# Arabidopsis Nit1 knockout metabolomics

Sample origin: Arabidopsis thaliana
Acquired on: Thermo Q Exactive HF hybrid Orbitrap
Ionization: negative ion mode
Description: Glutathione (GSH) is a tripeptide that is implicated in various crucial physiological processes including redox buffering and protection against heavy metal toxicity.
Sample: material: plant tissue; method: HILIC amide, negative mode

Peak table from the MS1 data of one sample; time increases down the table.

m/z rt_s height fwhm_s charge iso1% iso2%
214.8796 393 1.1e6 10 - - -
216.8765 393 3.4e5 10 - - -
243.8992 393 1.9e5 7 - - -
187.8604 394 2.5e6 2 1 2 60
191.8544 394 2.6e5 2 - - -
222.8295 394 2.5e5 2 - - -
141.8670 394 2.5e5 3 - - -
224.8267 394 2.4e5 2 - - -
560.0918 394 1.9e5 2 - - -
353.8586 394 1.8e5 3 - - -
96.9589 394 1.2e6 3 - - -
99.0077 394 5.7e5 3 - - -
572.0612 394 4.9e5 2 - - -
315.8847 394 2.2e5 4 - - -
219.8451 395 2.3e5 9 - - -
172.8416 395 4.6e5 2 - - -
123.0258 395 3.9e5 3 - - -
179.8397 395 3.7e5 2 - - -
250.0941 395 3.6e5 4 - - -
215.8682 395 3.4e5 2 - - -
181.8368 395 3.0e5 3 - - -
125.8720 395 2.1e5 2 - - -
123.0287 395 2.0e5 3 - - -
550.0629 396 4.1e5 2 1 25 50
115.0023 396 4.1e5 2 - - -
566.0371 396 2.7e5 2 - - -
119.9064 396 2.5e5 3 - - -
256.8220 396 2.3e5 4 - - -
169.8331 396 2.2e5 7 - - -
351.8615 396 1.9e5 4 - - -
263.0232 396 2.5e6 2 1 11 -
85.0282 396 1.4e6 2 - - -
279.0512 396 4.3e5 2 - - -
224.0282 396 2.5e5 5 - - -
250.0357 396 2.4e5 2 - - -
361.1872 396 2.3e5 2 - - -
104.0341 396 2.0e5 32 - - -
71.0125 397 1.4e6 2 - - -
228.0371 397 1.2e6 4 - - -
162.8414 397 1.0e6 4 - - -
133.0131 397 7.5e5 5 - - -
227.0093 397 6.7e5 5 - - -
183.0153 397 5.4e5 4 - - -
562.1344 397 5.4e5 3 1 27 31
217.0288 397 5.3e5 3 - - -
526.1571 397 4.4e5 2 1 29 -
166.8349 397 4.3e5 2 - - -
247.0725 397 4.1e5 3 - - -
151.0602 397 3.4e5 4 - - -
209.9887 397 2.8e5 5 - - -
144.9224 397 2.8e5 43 - - -
127.0389 397 2.7e5 3 - - -
477.2600 397 2.6e5 1 - - -
163.0392 397 2.6e5 2 - - -
171.0291 397 2.5e5 5 - - -
156.8463 397 2.5e5 3 - - -
214.0715 397 2.4e5 3 - - -
208.0373 397 2.4e5 2 - - -
367.0936 397 2.2e5 3 - - -
234.0337 397 2.1e5 4 - - -
154.8492 397 2.1e5 3 - - -
329.1010 397 2.1e5 2 - - -
217.1078 397 1.9e5 4 - - -
293.1245 397 1.8e5 3 - - -
337.1044 397 1.3e6 3 1 22 -
130.8881 397 2.7e5 3 - - -
373.0810 397 2.1e5 2 - - -
96.9684 398 1.6e6 4 - - -
136.8906 398 1.3e6 6 - - -
161.0447 398 1.0e6 13 1 6 -
100.9324 398 9.9e5 10 - - -
72.9918 398 9.9e5 3 - - -
70.9448 398 7.3e5 4 - - -
72.9418 398 6.2e5 4 - - -
226.0122 398 5.9e5 4 - - -
215.0324 398 5.4e5 4 - - -
194.9053 398 4.7e5 4 - - -
174.9462 398 4.6e5 3 - - -
731.1970 398 4.5e5 2 1 33 40
132.9452 398 4.1e5 3 - - -
80.9736 398 3.8e5 3 - - -
236.9294 398 3.3e5 2 - - -
209.9338 398 3.1e5 2 - - -
163.0239 398 3.0e5 10 - - -
115.9195 398 2.5e5 14 - - -
427.1613 398 2.3e5 3 - - -
168.8316 398 2.2e5 4 - - -
181.0170 398 2.1e5 4 - - -
137.8908 398 1.9e5 5 - - -
228.9284 398 1.8e5 4 - - -
112.9868 399 1.6e6 4 1 5 -
85.0282 399 1.6e6 2 1 7 -
71.0125 399 1.5e6 2 - - -
210.9307 399 1.4e6 3 - - -
210.9825 399 1.4e6 4 1 5 -
175.0240 399 1.2e6 4 1 5 -
164.8386 399 8.6e5 4 - - -
147.0289 399 6.9e5 4 - - -
535.1464 399 6.8e5 2 1 28 -
101.0232 399 6.7e5 7 - - -
